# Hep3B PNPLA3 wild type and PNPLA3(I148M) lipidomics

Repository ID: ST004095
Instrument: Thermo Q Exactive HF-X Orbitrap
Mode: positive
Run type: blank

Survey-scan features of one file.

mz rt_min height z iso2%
281.173 6.32 1.2e5 - -
252.909 6.32 1.0e5 - -
371.315 6.32 9.8e4 - -
272.258 6.32 8.9e4 - -
734.553 6.32 8.8e4 - -
716.517 6.32 8.7e4 - -
726.656 6.32 8.1e4 - -
218.108 6.32 7.9e4 - -
674.504 6.34 1.4e5 - -
463.341 6.34 1.4e5 - -
707.082 6.34 1.3e5 - -
696.218 6.34 1.2e5 - -
514.376 6.34 1.2e5 2 -
836.623 6.34 9.2e4 - -
216.196 6.34 9.0e4 - -
300.290 6.34 8.5e4 - -
760.542 6.34 8.3e4 - -
454.373 6.34 8.3e4 - -
225.196 6.34 7.8e4 - -
241.216 6.34 7.7e4 - -
341.316 6.36 9.4e4 - -
676.480 6.36 9.4e4 - -
470.350 6.37 1.7e5 - -
214.247 6.37 1.7e5 - -
630.505 6.37 1.4e5 - -
307.224 6.37 1.2e5 - -
327.251 6.37 1.1e5 - -
281.295 6.37 1.1e5 - -
413.324 6.37 1.0e5 - -
718.560 6.37 1.0e5 - -
261.961 6.37 8.6e4 - -
296.258 6.37 8.2e4 - -
279.232 6.39 2.0e5 - -
922.668 6.39 1.1e5 - -
554.426 6.39 8.7e4 - -
330.300 6.39 8.6e4 - -
372.347 6.40 2.0e5 - -
542.426 6.40 1.4e5 - -
299.258 6.40 1.2e5 - -
674.532 6.40 1.2e5 - -
386.326 6.40 1.1e5 - -
428.385 6.40 9.4e4 - -
337.235 6.40 8.5e4 - -
720.611 6.40 8.4e4 - -
546.285 6.40 8.1e4 - -
311.256 6.42 1.8e5 - -
774.670 6.42 1.7e5 - -
739.703 6.42 1.7e5 - -
455.345 6.42 1.1e5 - -
430.364 6.42 1.1e5 - -
646.500 6.42 1.1e5 - -
300.217 6.42 7.7e4 - -
399.358 6.42 7.7e4 - -
646.632 6.43 1.5e5 - -
371.227 6.43 1.2e5 - -
374.302 6.43 1.1e5 - -
849.634 6.43 1.1e5 - -
690.527 6.43 1.1e5 - -
371.101 6.43 1.1e5 - -
391.341 6.43 9.1e4 - -
492.865 6.43 8.7e4 - -
908.652 6.43 8.2e4 - -
253.216 6.43 8.0e4 - -
726.611 6.45 1.9e5 - -
510.400 6.45 9.2e4 - -
478.410 6.45 8.8e4 - -
484.384 6.45 8.3e4 - -
351.099 6.47 1.2e5 - -
252.180 6.47 8.0e4 - -
804.567 6.47 7.8e4 - -
266.138 6.47 7.7e4 - -
425.287 6.48 1.9e5 - -
725.654 6.48 1.7e5 - -
279.158 6.48 1.4e5 - -
436.342 6.48 1.3e5 - -
801.726 6.48 1.3e5 - -
792.596 6.48 1.2e5 - -
300.253 6.48 1.2e5 - -
470.852 6.48 1.1e5 - -
454.293 6.48 1.1e5 - -
408.308 6.48 9.6e4 - -
340.935 6.48 9.2e4 - -
267.158 6.48 8.4e4 - -
708.631 6.50 1.7e5 - -
294.242 6.50 7.7e4 - -
221.154 6.51 9.9e4 - -
392.287 6.51 9.3e4 - -
233.153 6.51 7.7e4 - -
660.516 6.53 2.0e5 - -
477.358 6.53 1.2e5 - -
528.410 6.53 1.0e5 - -
330.336 6.53 8.7e4 - -
352.321 6.53 8.0e4 - -
558.421 6.53 8.0e4 - -
240.180 6.53 7.6e4 - -
830.770 6.55 2.0e5 - -
528.437 6.55 1.9e5 - -
733.664 6.55 1.6e5 - -
441.329 6.55 1.4e5 - -
341.305 6.55 1.3e5 - -
892.657 6.55 1.1e5 - -
420.368 6.55 1.1e5 - -
335.220 6.55 9.5e4 - -
294.939 6.55 7.8e4 - -
701.711 6.55 7.7e4 - -
800.723 6.56 1.9e5 - -
701.547 6.56 1.8e5 - -
492.364 6.56 1.7e5 - -
748.569 6.56 1.4e5 - -
740.701 6.56 1.1e5 - -
484.411 6.56 1.1e5 - -
368.425 6.56 9.8e4 - -
427.245 6.56 8.3e4 - -
204.123 6.56 7.6e4 - -
214.251 6.58 1.6e5 - -
385.329 6.58 1.5e5 - -
701.561 6.58 1.4e5 - -
409.371 6.58 1.3e5 - -
435.322 6.58 1.3e5 - -
775.675 6.58 8.0e4 - -
349.271 6.59 1.4e5 - -
831.773 6.59 1.3e5 - -
255.158 6.59 8.6e4 - -
371.101 6.59 7.6e4 - -
762.699 6.61 1.1e5 - -
546.285 6.61 8.5e4 - -
762.585 6.61 8.2e4 - -
425.366 6.63 1.3e5 - -
302.269 6.63 9.3e4 - -
487.361 6.63 8.2e4 - -
584.436 6.63 8.1e4 - -
214.246 6.64 8.1e4 - -
377.325 6.64 8.0e4 - -
337.104 6.64 7.9e4 - -
586.479 6.66 1.4e5 - -
299.221 6.66 7.8e4 - -
271.169 6.67 7.6e4 - -
272.258 6.69 9.6e4 - -
409.198 6.69 8.0e4 - -
394.301 6.71 8.6e4 - -
219.215 6.71 8.3e4 - -
498.427 6.72 1.1e5 - -
291.194 6.72 9.4e4 - -
305.157 6.72 9.1e4 - -
231.120 6.72 8.6e4 - -
214.249 6.75 1.2e5 - -
429.240 6.75 9.5e4 - -
400.378 6.76 9.2e4 - -
209.117 6.76 7.9e4 - -
254.907 6.78 9.8e4 - -
294.939 6.80 9.3e4 - -
464.374 6.83 1.3e5 - -
260.185 6.83 9.6e4 - -
454.425 6.84 8.2e4 - -
542.453 6.88 1.2e5 - -
381.372 6.88 9.4e4 - -
332.220 6.88 7.6e4 - -
701.561 6.89 1.0e5 - -
353.341 6.91 7.7e4 - -
214.253 6.94 1.5e5 - -
239.127 6.94 8.7e4 - -
294.243 6.94 7.7e4 - -
652.411 7.00 7.9e4 - -
224.185 7.00 7.6e4 - -
697.645 7.02 8.4e4 - -
762.555 7.05 7.6e4 - -
228.074 7.06 7.7e4 - -
285.217 7.11 1.1e5 - -
442.301 7.12 1.5e5 - -
774.671 7.12 7.6e4 - -
337.104 7.14 7.9e4 - -
457.271 7.17 1.5e5 - -
752.635 7.29 1.3e5 - -
482.324 7.29 1.2e5 - -
247.246 7.29 9.3e4 - -
879.644 7.31 8.2e4 - -
463.354 7.34 1.4e5 - -
360.323 7.35 1.3e5 - -
420.318 7.37 1.2e5 - -
710.685 7.38 1.3e5 - -
485.356 7.38 8.9e4 - -
271.190 7.47 9.2e4 - -
371.101 7.49 7.8e4 - -
731.658 7.50 1.6e5 - -
295.152 7.54 7.9e4 - -
408.922 7.66 7.9e4 - -
214.259 7.69 1.1e5 - -
441.330 7.69 8.1e4 - -
204.123 7.78 8.3e4 - -
748.570 7.78 7.9e4 - -
233.153 7.79 7.7e4 - -
296.258 7.86 8.5e4 - -
311.221 7.86 8.2e4 - -
239.127 7.98 8.0e4 - -
447.344 8.07 1.3e5 - -
330.300 8.12 9.3e4 - -
241.143 8.15 7.6e4 - -
243.019 8.19 1.6e5 - -
280.097 8.19 8.1e4 - -
352.321 8.19 7.8e4 - -
